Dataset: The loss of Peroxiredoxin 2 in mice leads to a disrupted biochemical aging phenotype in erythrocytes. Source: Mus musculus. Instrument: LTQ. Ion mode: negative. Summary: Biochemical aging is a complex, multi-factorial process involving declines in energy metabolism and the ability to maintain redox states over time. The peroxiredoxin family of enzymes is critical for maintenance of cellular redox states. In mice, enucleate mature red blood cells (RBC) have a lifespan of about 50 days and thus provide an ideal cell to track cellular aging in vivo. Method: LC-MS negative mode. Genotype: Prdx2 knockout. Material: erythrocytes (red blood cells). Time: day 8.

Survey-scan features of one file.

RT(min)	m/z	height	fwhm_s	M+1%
6.41	437.5	1.8e3	3	-
6.41	448.2	1.6e3	3	-
6.41	408.4	1.5e3	3	-
6.41	578.3	1.4e3	4	59
6.42	358.9	1.6e3	4	-
6.42	518.1	2.9e3	3	-
6.42	439.8	2.8e3	5	-
6.42	250.2	2.0e3	3	-
6.42	431.5	1.8e3	2	-
6.42	502.5	1.7e3	8	-
6.42	454.6	1.5e3	7	-
6.42	413.2	1.4e3	10	-
6.43	325.3	2.8e3	4	-
6.43	402.7	2.4e3	4	-
6.43	475.4	1.8e3	7	-
6.43	435.7	1.7e3	4	-
6.43	301.9	1.7e3	3	-
6.43	433.9	1.5e3	3	-
6.43	449.1	1.5e3	2	-
6.43	391.0	1.5e3	6	-
6.43	410.4	1.3e3	2	-
6.43	436.7	1.3e3	2	-
6.43	407.5	1.3e3	4	-
6.44	274.3	2.9e3	4	-
6.44	352.5	2.0e3	4	-
6.44	553.9	2.0e3	3	-
6.44	468.7	1.6e3	3	-
6.44	336.5	1.4e3	2	-
6.44	480.0	1.3e3	3	-
6.45	144.3	5.9e3	9	-
6.45	328.0	2.5e3	3	-
6.45	369.3	2.4e3	3	-
6.45	415.7	1.6e3	4	-
6.45	458.6	1.6e3	7	-
6.45	500.6	1.6e3	4	-
6.45	453.9	1.5e3	3	-
6.45	322.8	1.4e3	9	-
6.45	403.9	1.4e3	4	-
6.45	268.2	2.0e3	3	-
6.45	385.0	2.0e3	4	-
